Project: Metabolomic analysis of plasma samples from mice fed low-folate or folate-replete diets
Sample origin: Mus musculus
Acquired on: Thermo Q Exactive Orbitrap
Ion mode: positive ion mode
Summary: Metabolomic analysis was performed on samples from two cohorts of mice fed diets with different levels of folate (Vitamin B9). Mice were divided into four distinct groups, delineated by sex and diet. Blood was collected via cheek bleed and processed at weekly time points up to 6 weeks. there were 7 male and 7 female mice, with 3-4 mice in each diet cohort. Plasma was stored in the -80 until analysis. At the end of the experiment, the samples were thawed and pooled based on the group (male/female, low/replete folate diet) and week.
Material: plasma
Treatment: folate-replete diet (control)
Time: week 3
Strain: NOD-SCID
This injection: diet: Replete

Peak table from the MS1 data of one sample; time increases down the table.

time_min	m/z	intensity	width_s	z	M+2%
10.17	892.861	2.3e5	19	-	-
10.17	212.179	1.7e5	15	-	-
10.17	875.230	1.7e5	13	-	-
10.17	853.371	1.7e5	14	-	-
10.19	381.079	2.5e5	11	-	-
10.19	853.621	2.3e5	8	-	-
10.19	325.113	1.6e5	12	-	-
10.19	617.179	1.3e5	42	-	-
10.21	270.101	3.3e5	11	-	-
10.21	968.250	2.3e5	12	-	-
10.21	271.104	1.6e5	15	-	-
10.23	365.207	2.1e5	95	-	-
10.23	292.103	1.4e5	7	-	-
10.23	205.118	1.1e5	7	-	-
10.23	129.066	1.0e5	32	-	-
10.23	175.090	1.0e5	17	-	-
10.25	260.070	5.8e5	11	-	-
10.25	310.113	2.9e5	12	-	-
10.25	87.399	2.4e5	11	-	-
10.25	203.053	1.8e5	39	-	-
10.25	257.149	1.8e5	82	-	-
10.25	84.508	1.3e5	12	-	-
10.25	370.355	1.2e5	11	-	-
10.27	166.071	8.1e5	19	-	-
10.27	235.913	6.9e5	83	-	-
10.27	970.365	3.3e5	32	-	-
10.27	131.118	2.0e5	17	-	-
10.27	125.107	1.2e5	27	-	-
10.29	314.075	4.3e5	10	-	-
10.29	145.986	2.1e5	87	-	-
10.29	320.083	2.0e5	13	-	-
10.29	212.015	1.6e5	23	-	-
10.29	316.187	1.3e5	10	-	-
10.29	158.081	1.2e5	14	-	-
10.31	123.040	3.0e5	94	-	-
10.31	139.050	1.8e5	77	-	-
10.31	524.372	1.2e5	7	-	-
10.31	758.885	1.0e5	11	-	-
10.33	216.014	3.7e5	11	-	-
10.33	759.530	3.1e5	8	-	-
10.33	277.093	2.7e5	12	-	-
10.33	104.079	2.6e5	11	-	-
10.33	233.150	2.3e5	10	-	-
10.33	136.048	2.1e5	8	-	-
10.33	237.996	2.0e5	10	-	-
10.33	970.142	1.8e5	10	-	-
10.33	277.116	1.7e5	8	-	-
10.33	97.991	1.5e5	37	-	-
10.33	217.107	1.3e5	10	-	-
10.33	164.067	8.6e4	13	-	-
10.35	104.103	4.2e5	8	-	-
10.35	188.056	3.7e5	11	-	-
10.35	104.135	2.9e5	12	-	-
10.35	227.064	2.7e5	11	-	-
10.35	234.025	2.5e5	12	-	-
10.35	175.083	2.3e5	10	-	-
10.35	893.004	1.8e5	23	-	-
10.35	910.261	1.7e5	10	-	-
10.35	259.092	1.7e5	10	-	-
10.35	74.060	1.6e5	37	-	-
10.35	787.664	1.6e5	13	-	-
10.35	873.326	1.5e5	14	-	-
10.35	231.143	1.3e5	32	-	-
10.37	192.033	5.9e5	14	-	-
10.37	104.111	5.0e5	12	-	-
10.37	212.087	4.8e5	25	-	-
10.37	327.127	3.5e5	12	-	-
10.37	146.027	3.3e5	15	-	-
10.37	104.078	2.9e5	13	-	-
10.37	182.085	2.9e5	15	-	-
10.37	893.148	2.6e5	13	-	-
10.37	290.020	2.4e5	10	-	-
10.37	853.558	2.4e5	12	-	-
10.37	854.217	2.1e5	30	-	-
10.37	142.050	1.8e5	13	-	-
10.37	288.119	1.2e5	8	-	-
10.37	114.066	1.1e5	10	-	-
10.37	82.014	7.4e4	11	-	-
10.39	245.113	6.5e5	13	-	-
10.39	104.110	3.8e5	14	-	-
10.39	140.118	2.9e5	23	-	-
10.39	683.475	2.9e5	16	-	-
10.39	105.954	1.9e5	48	-	-
10.39	104.112	1.7e5	14	-	-
10.39	279.155	1.6e5	14	-	-
10.39	196.040	1.4e5	12	-	-
10.41	276.196	3.8e5	236	-	-
10.41	970.921	1.9e5	17	-	-
10.41	84.508	1.3e5	10	-	-
10.41	163.133	1.1e5	30	-	-
10.41	171.138	9.8e4	17	-	-
10.43	176.067	6.5e5	10	-	-
10.43	332.156	4.6e5	11	-	-
10.43	87.399	2.2e5	10	-	-
10.43	157.097	1.5e5	12	-	-
10.43	853.717	1.3e5	10	-	-
10.43	158.081	1.0e5	12	-	-
10.45	128.954	3.8e5	27	-	-
10.45	155.107	3.0e5	127	-	-
10.45	396.916	1.8e5	38	-	-
10.45	251.054	1.4e5	32	-	-
10.45	910.329	1.3e5	12	-	-
10.45	87.511	1.1e5	8	-	-
10.45	231.124	1.0e5	16	-	-
10.45	370.355	8.5e4	10	-	-
10.47	233.915	7.3e5	86	-	-
10.47	968.252	1.8e5	13	-	-
10.47	853.841	1.8e5	26	-	-
10.47	92.071	1.2e5	17	-	-
10.47	178.123	8.9e4	10	-	-
10.49	262.151	2.3e5	12	-	-
10.49	758.972	2.2e5	16	-	-
10.49	744.490	2.1e5	8	-	-
10.49	323.181	1.6e5	10	-	-
10.49	234.145	1.4e5	14	-	-
10.49	193.095	1.3e5	30	-	-
10.49	109.076	9.2e4	10	-	-
10.51	121.966	2.6e5	100	-	-
10.53	391.960	1.7e5	31	-	-
10.55	759.193	3.3e5	24	-	-
10.55	853.966	2.3e5	23	-	-
10.55	405.199	2.0e5	35	-	-
10.55	445.165	1.7e5	40	-	-
10.55	255.065	1.7e5	8	-	-
10.57	152.047	3.1e5	106	-	-
10.57	314.123	2.4e5	14	-	-
10.59	87.399	2.1e5	11	-	-
10.59	237.911	1.7e5	51	-	-
10.59	252.049	1.5e5	38	-	-
10.59	803.114	1.3e5	7	-	-
10.59	173.117	9.7e4	10	-	-
10.61	284.122	9.2e5	11	-	-
10.61	759.416	3.6e5	24	-	-
10.61	300.095	1.8e5	7	-	-
10.61	331.148	1.7e5	10	-	-
10.61	257.074	1.6e5	8	-	-
10.61	317.180	1.5e5	7	-	-
10.61	873.327	1.4e5	6	-	-
10.63	291.155	5.1e5	13	-	-
10.63	235.081	4.6e5	44	-	-
10.63	231.098	3.8e5	13	-	-
10.63	102.091	3.6e5	14	-	-
10.63	284.995	2.4e5	12	-	-
10.63	247.129	1.3e5	6	-	-
10.63	787.664	1.1e5	5	-	-
10.65	271.027	1.0e6	11	-	-
10.65	267.020	5.1e5	12	-	-
10.65	353.192	2.5e5	9	-	-
10.65	142.026	2.4e5	12	-	-
10.65	287.001	2.0e5	7	-	-
10.65	151.984	1.6e5	9	-	-
10.65	247.034	1.6e5	9	-	-
10.67	278.987	4.2e5	12	-	-
10.67	251.041	2.6e5	13	-	-
10.67	84.285	2.2e5	54	-	-
10.67	853.371	2.0e5	12	-	-
10.67	683.675	1.9e5	21	-	-
10.67	248.042	1.7e5	7	-	-
10.67	735.572	1.7e5	25	-	-
10.67	87.511	1.4e5	23	-	-
10.69	232.141	7.0e5	13	-	-
10.69	759.081	3.8e5	13	-	-
10.69	875.232	3.1e5	6	-	-
10.69	700.385	2.2e5	10	-	-
10.69	212.177	1.9e5	21	-	-
10.69	781.554	1.6e5	36	-	-
10.69	815.635	1.1e5	11	-	-
10.71	190.993	6.6e5	9	-	-
10.71	298.137	4.4e5	8	-	-
10.71	147.113	2.5e5	8	-	-
10.71	194.129	1.7e5	19	-	-
10.71	212.975	1.6e5	7	-	-
10.73	212.013	1.6e5	8	-	-
10.75	759.303	4.2e5	19	-	-
10.75	219.134	4.1e5	7	-	-
10.75	854.091	2.8e5	34	-	-
10.75	833.588	1.6e5	17	-	-
10.77	683.375	2.3e5	40	-	-
10.77	221.077	1.8e5	8	-	-
10.79	87.399	2.8e5	117	-	-
10.79	790.620	1.7e5	85	-	-
10.79	496.340	1.5e5	25	-	-
10.79	125.000	1.2e5	18	-	-
10.81	759.638	1.9e5	19	-	-
10.85	754.077	2.0e5	8	-	-
10.85	524.372	1.5e5	27	-	-
10.89	176.962	7.9e5	20	-	-
10.89	800.635	3.4e5	9	-	-
10.89	256.928	2.8e5	17	-	-
10.89	132.102	2.2e5	18	-	-
10.89	416.860	2.2e5	6	-	-
10.91	336.894	4.0e5	12	-	-
10.91	358.876	3.2e5	11	-	-
10.91	278.910	2.8e5	18	-	-
10.93	223.075	3.4e5	14	-	-
10.93	380.858	3.4e5	32	-	-
10.93	438.842	2.0e5	5	-	-
10.95	798.659	1.8e5	6	-	-
10.97	800.685	3.1e5	11	-	-
11.07	755.500	2.2e5	12	-	-
